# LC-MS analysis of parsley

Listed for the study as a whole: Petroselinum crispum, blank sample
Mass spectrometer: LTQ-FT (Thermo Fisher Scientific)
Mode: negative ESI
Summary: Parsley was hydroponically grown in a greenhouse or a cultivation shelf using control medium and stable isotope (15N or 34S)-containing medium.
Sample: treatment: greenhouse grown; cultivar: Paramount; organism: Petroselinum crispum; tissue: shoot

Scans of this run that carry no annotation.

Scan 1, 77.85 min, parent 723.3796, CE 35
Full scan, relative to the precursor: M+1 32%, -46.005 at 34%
678.2321(1000)|679.6691(55)|705.0200(93)|705.9363(44)

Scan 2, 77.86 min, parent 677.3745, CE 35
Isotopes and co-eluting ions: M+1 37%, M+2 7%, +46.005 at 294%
235.2589(59)|279.2054(65)|287.0807(42)|397.1880(1000)|415.2433(378)|612.8942(55)

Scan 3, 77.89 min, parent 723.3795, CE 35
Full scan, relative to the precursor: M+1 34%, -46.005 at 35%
396.9789(69)|677.4879(168)|678.2538(1000)|680.0914(53)|705.3689(40)

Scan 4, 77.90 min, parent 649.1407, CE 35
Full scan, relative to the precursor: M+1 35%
513.1024(61)|603.1064(104)|605.1080(1000)|612.6813(48)|630.5795(89)

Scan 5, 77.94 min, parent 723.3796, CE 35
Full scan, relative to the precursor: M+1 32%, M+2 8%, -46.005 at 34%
279.3389(49)|398.2330(41)|678.1987(1000)|705.4093(64)

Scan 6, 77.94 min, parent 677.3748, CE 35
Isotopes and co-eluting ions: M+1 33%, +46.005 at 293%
234.9848(45)|279.2782(79)|287.0921(48)|304.9797(50)|397.2134(1000)|415.2613(413)

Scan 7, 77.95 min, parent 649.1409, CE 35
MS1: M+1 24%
605.1362(1000)

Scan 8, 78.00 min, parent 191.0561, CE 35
84.9897(719)|86.9332(183)|93.0116(479)|109.0544(234)|110.9975(451)|127.0607(923)|147.0532(186)|155.0474(142)|171.0909(313)|173.1008(1000)

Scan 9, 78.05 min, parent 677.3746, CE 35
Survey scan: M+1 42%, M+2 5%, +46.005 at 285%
287.0353(89)|397.1906(1000)|398.2266(604)|415.1650(338)|416.2474(344)|585.7175(47)|593.9803(49)|618.4609(87)|631.5730(89)|660.4965(98)

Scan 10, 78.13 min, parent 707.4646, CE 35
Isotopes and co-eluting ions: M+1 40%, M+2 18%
277.2037(574)|279.3199(1000)|445.2250(190)|447.3605(123)|689.3038(51)

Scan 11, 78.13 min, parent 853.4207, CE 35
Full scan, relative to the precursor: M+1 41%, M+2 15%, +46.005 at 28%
621.5607(174)|632.9930(229)|717.2629(165)|735.4830(1000)|745.3263(368)|791.5869(220)|793.2060(872)|809.4261(684)|832.8178(152)|835.1414(423)

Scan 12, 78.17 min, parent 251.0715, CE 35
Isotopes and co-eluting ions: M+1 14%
180.9918(80)|182.9585(79)|195.1147(63)|207.0798(584)|208.0175(241)|209.1408(73)|223.1619(399)|228.2636(52)|231.2904(80)|233.2616(1000)
